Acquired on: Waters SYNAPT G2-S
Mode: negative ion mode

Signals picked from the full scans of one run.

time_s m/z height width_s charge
991 239.067 4.6e2 125 -
991 937.551 4.5e2 116 1
991 332.915 4.2e2 134 -
994 196.031 1.3e3 239 -
994 806.697 1.2e3 20 -
994 297.240 1.1e3 222 -
994 295.949 1.1e3 183 -
994 966.789 1.0e3 12 -
994 807.562 8.0e2 79 -
994 220.151 7.1e2 244 -
994 311.181 6.4e2 55 -
994 429.135 6.2e2 73 -
994 283.190 5.8e2 241 -
994 710.580 5.0e2 75 -
994 270.208 5.0e2 369 -
994 443.283 4.4e2 192 -
994 297.167 4.4e2 218 -
994 249.188 4.2e2 209 -
994 134.875 4.0e2 87 -
994 693.485 3.8e2 76 -
994 283.153 3.6e2 96 -
998 294.177 2.7e3 306 -
998 713.423 2.7e3 484 -
998 309.142 1.5e3 344 -
998 277.144 9.1e2 258 -
998 948.779 7.8e2 29 -
998 211.102 7.8e2 180 -
998 310.923 7.4e2 238 -
998 101.945 7.2e2 242 -
998 250.147 6.2e2 104 -
998 938.753 6.1e2 29 1
998 295.152 5.5e2 210 -
998 397.213 5.1e2 283 -
998 401.110 4.8e2 224 -
998 395.232 4.6e2 222 -
998 979.592 4.6e2 87 -
998 461.138 4.3e2 20 -
998 309.203 4.1e2 226 -
998 333.201 4.1e2 232 -
998 174.010 3.8e2 35 -
1001 267.159 5.9e2 309 -
1001 659.357 5.3e2 171 -
1001 832.594 5.2e2 55 -
1001 569.303 4.5e2 165 -
1001 237.152 3.9e2 41 -
1001 222.162 3.8e2 183 -
1001 378.145 3.8e2 34 -
1001 612.355 3.7e2 166 -
1004 962.791 7.2e2 23 1
1007 714.426 1.1e3 443 -
1007 233.158 9.0e2 370 -
1007 904.759 7.4e2 15 -
1007 544.282 5.6e2 87 1
1007 313.234 5.5e2 299 -
1007 487.279 4.4e2 169 -
1007 360.964 3.8e2 244 -
1007 341.263 3.8e2 96 -
1007 616.313 3.6e2 157 -
1007 239.069 3.6e2 32 -
1010 293.175 1.4e4 361 -
1010 294.947 5.6e3 200 -
1010 309.168 4.8e3 358 1
1010 236.108 2.6e3 250 -
1010 137.034 2.1e3 268 -
1010 950.791 7.8e2 20 -
1010 361.156 7.6e2 286 -
1010 263.165 7.1e2 222 -
1010 197.969 6.7e2 245 -
1010 831.592 6.5e2 84 -
1010 409.296 5.9e2 279 -
1010 193.166 5.5e2 203 -
1010 356.905 4.6e2 183 -
1010 405.252 4.5e2 221 -
1010 263.131 3.8e2 130 -
1010 506.122 3.8e2 151 -
1010 287.221 3.7e2 20 -
1010 287.184 3.6e2 69 -
1013 221.158 1.9e3 235 -
1013 200.969 1.6e3 194 -
1013 159.985 1.3e3 232 -
1013 976.806 9.7e2 14 1
1013 250.963 7.0e2 200 -
1013 167.115 5.7e2 98 -
1013 230.902 5.2e2 134 -
1013 922.638 5.0e2 90 -
1013 267.124 4.5e2 157 -
1013 995.816 4.2e2 32 -
1013 339.247 3.7e2 165 -
1013 157.909 3.6e2 70 -
1017 964.805 6.2e2 17 -
1017 143.997 5.1e2 136 -
1017 315.191 3.6e2 148 -
1020 990.820 6.0e2 29 -
1020 165.028 4.2e2 165 -
1020 146.994 4.2e2 200 -
1020 144.933 3.8e2 40 -
1020 367.202 3.6e2 32 -
1023 271.227 1.4e3 289 -
1023 932.791 1.1e3 17 -
1023 431.170 6.3e2 229 -
1023 311.218 4.6e2 361 -
1023 517.363 3.8e2 46 -
1026 987.706 1.2e3 111 -
1026 978.819 8.7e2 20 -
1026 873.634 7.1e2 82 1
1026 874.634 6.4e2 44 -
1026 253.146 5.1e2 324 -
1026 277.180 4.2e2 250 -
1026 242.085 3.8e2 283 -
1030 919.633 3.3e3 87 1
1030 946.800 6.9e2 21 -
1030 1004.833 6.7e2 29 -
1030 129.986 5.6e2 174 -
1030 473.286 4.7e2 361 -
1033 992.834 5.2e2 29 -
1036 229.093 7.7e2 248 -
1036 639.406 6.7e2 218 -
1036 173.089 5.5e2 200 -
1036 1019.852 4.1e2 23 -
1039 960.814 1.0e3 14 1
1039 988.709 8.7e2 95 1
1039 255.065 5.3e2 341 -
1039 313.160 4.2e2 24 -
1039 395.304 4.0e2 165 -
1042 333.128 7.3e2 300 -
1042 197.161 4.9e2 364 -
1042 1006.848 4.8e2 23 -
1042 298.127 3.9e2 133 -
1046 315.250 4.0e2 376 -
1049 264.161 1.3e3 367 -
1052 988.842 7.8e2 12 -
1052 265.952 4.6e2 87 -
1055 207.144 1.1e3 361 -
1055 195.072 8.6e2 236 -
1055 1034.878 8.0e2 12 -
1055 1022.837 5.7e2 20 -
1055 194.089 5.6e2 309 -
1058 241.147 7.0e2 370 -
1058 117.939 4.4e2 157 -
1058 1060.894 3.9e2 34 -
1058 1050.867 3.6e2 15 -
1061 640.583 4.6e2 177 -
1065 1059.737 6.9e2 125 1
1065 878.601 6.4e2 20 -
1065 1016.869 4.6e2 18 -
1065 291.077 4.1e2 139 -
1065 612.275 3.8e2 366 -
1065 298.954 3.7e2 64 -
1068 242.178 1.9e3 355 -
1068 1062.906 7.3e2 29 -
1068 195.145 5.2e2 370 -
1068 367.348 4.4e2 168 -
1068 201.119 4.3e2 139 -
1068 381.362 3.7e2 55 -
1071 274.981 7.3e2 203 -
1071 237.113 6.9e2 241 -
1071 142.990 5.9e2 216 -
1071 371.233 4.5e2 232 -
1071 269.138 3.6e2 242 -
1075 716.423 5.1e2 382 -
1075 507.121 3.9e2 174 -
1078 1101.779 1.3e3 96 -
1078 180.998 6.4e2 229 -
1078 380.260 5.3e2 218 -
1078 1090.932 4.2e2 21 1
1078 206.999 4.0e2 194 -
1078 503.124 3.7e2 113 -
1081 134.905 1.6e3 242 -
1081 1103.781 7.2e2 101 1
1081 695.498 5.5e2 105 -
1081 491.317 5.0e2 250 -
1084 193.094 4.6e2 268 -
1084 395.376 4.5e2 44 -
1084 807.561 4.0e2 82 -
1084 172.949 3.9e2 139 -
1084 207.109 3.6e2 139 -
1087 265.148 9.5e3 384 -
1087 307.153 7.9e2 376 -
1087 267.155 5.0e2 55 -
1087 500.826 4.4e2 124 -
1087 349.196 4.4e2 370 -
1087 503.295 4.2e2 151 -
1090 1102.781 1.1e3 93 -
1090 269.212 8.0e2 373 -
1090 249.152 7.7e2 361 -
1090 253.219 7.0e2 341 -
1090 230.903 5.6e2 92 -
1093 344.128 6.5e2 367 -
1093 315.177 6.1e2 242 -
1093 311.182 5.6e2 32 -
1093 323.182 4.3e2 270 -
1096 151.049 4.8e2 271 -
1100 202.036 7.0e2 270 -
1100 179.079 6.0e2 370 -
1100 295.178 5.7e2 264 -
1104 230.990 5.7e2 271 -
1104 186.120 4.5e2 297 -
1104 293.209 3.9e2 227 -
1110 139.016 3.9e3 358 -
1110 266.151 1.4e3 379 -
1110 121.040 6.2e2 358 -
1110 292.947 6.1e2 216 -
1110 509.121 4.5e2 198 -
1110 249.034 4.3e2 232 -
1110 666.015 3.7e2 422 -
1113 353.193 9.1e2 425 -
1113 335.218 7.8e2 370 -
1113 325.160 5.5e2 247 -
1113 297.017 5.3e2 296 -
1113 351.211 4.7e2 376 -
1113 222.845 4.3e2 186 -
1113 425.241 4.2e2 163 -
1116 477.134 3.6e2 87 -
1119 315.190 3.6e2 52 -
1122 296.887 8.6e2 194 -
1122 441.282 6.5e2 222 -
1122 441.234 4.4e2 78 -
1122 169.095 3.7e2 55 -
1125 93.046 6.5e2 261 -
1125 950.593 6.0e2 414 1
1125 100.938 5.5e2 142 -
1125 298.884 5.1e2 213 -
1125 171.056 4.6e2 277 -
1125 168.037 3.6e2 245 -
1128 212.915 5.5e2 58 -
1133 285.205 6.2e2 364 -
1133 229.148 5.0e2 107 -
1133 286.859 3.8e2 90 -
1136 136.901 6.6e2 229 -
1136 397.213 5.4e2 191 -
1136 313.163 4.2e2 133 -
1136 227.169 4.0e2 222 -
1139 709.511 3.7e2 87 -
1139 157.909 3.6e2 90 -
1139 263.131 3.6e2 38 -
1142 198.947 1.2e3 78 -
1142 228.906 9.0e2 162 -
1142 200.864 6.2e2 221 -
1142 340.933 6.0e2 189 -
1142 267.145 5.4e2 376 -
1142 190.894 4.8e2 191 -
1142 491.335 4.0e2 34 -
1145 640.582 4.8e2 52 -
1145 681.483 4.4e2 157 -
1145 267.159 3.8e2 49 -
1148 219.107 6.2e2 289 -
1148 411.306 4.2e2 139 -
1148 363.211 4.0e2 99 -
1148 92.939 3.8e2 104 -
1148 367.204 3.6e2 113 -
1151 219.179 8.3e2 261 -
1151 164.903 6.8e2 104 -
1151 364.868 4.5e2 87 -
1154 201.946 1.4e3 49 -
1154 170.952 9.6e2 203 -
1154 159.902 8.9e2 148 -
1154 156.904 7.9e2 165 -
1154 158.901 7.2e2 122 -
1154 395.233 4.5e2 101 -
1154 444.873 4.0e2 26 -
1157 238.934 2.8e3 142 -
1157 204.945 2.1e3 90 -
1157 102.968 1.7e3 222 -
1157 162.901 1.4e3 122 -
1157 202.945 1.2e3 104 -
1157 374.894 1.2e3 23 -
1157 160.900 1.1e3 90 -
1157 240.931 9.2e2 46 -
1157 206.947 8.2e2 90 -
1157 203.946 7.6e2 84 -
1157 161.901 7.1e2 75 -
1157 200.946 6.2e2 81 -
1157 104.965 5.8e2 165 -
1157 594.805 4.6e2 26 -
1157 265.950 3.7e2 46 -
1162 316.942 8.2e3 17 1
1162 384.922 4.2e3 17 1
1162 452.901 2.7e3 17 -
1162 306.915 2.4e3 136 -
1162 520.880 2.3e3 17 -
1162 588.859 1.4e3 17 -
1162 442.875 1.1e3 40 -
1162 400.894 1.0e3 17 -
1162 510.854 9.3e2 35 -
1162 231.934 9.1e2 171 -
1162 308.911 7.8e2 38 -
1162 656.840 7.2e2 14 -
1162 578.832 6.5e2 72 -
1162 360.963 5.7e2 32 -
1162 646.811 5.4e2 43 -
1162 672.810 5.1e2 14 -
1162 662.785 4.9e2 20 -
1162 458.848 4.7e2 32 -
1162 376.892 4.1e2 130 -
1162 714.790 4.0e2 29 -
1162 512.851 3.8e2 20 -
1162 740.788 3.8e2 14 -
1162 526.826 3.7e2 107 -
1165 248.961 1.5e4 17 1
1165 112.996 1.3e4 23 1
1165 180.979 5.1e3 17 -
1165 157.020 1.2e3 23 -
1165 310.925 1.0e3 23 -
1165 468.874 9.8e2 17 -
1165 332.915 9.2e2 17 -
1165 536.852 8.7e2 17 -
1165 604.831 8.4e2 17 -
1165 292.984 7.3e2 29 -
1165 264.934 6.5e2 17 -
1165 362.929 4.8e2 23 -
1168 242.944 2.0e3 23 -
1168 226.969 1.2e3 17 -
1168 378.905 9.8e2 20 -
1168 186.936 4.1e2 15 -
1168 446.884 4.0e2 23 -
1168 254.917 3.9e2 15 -
1171 173.037 7.6e2 21 -
1171 130.993 6.7e2 21 -
1191 554.229 5.8e2 23 -
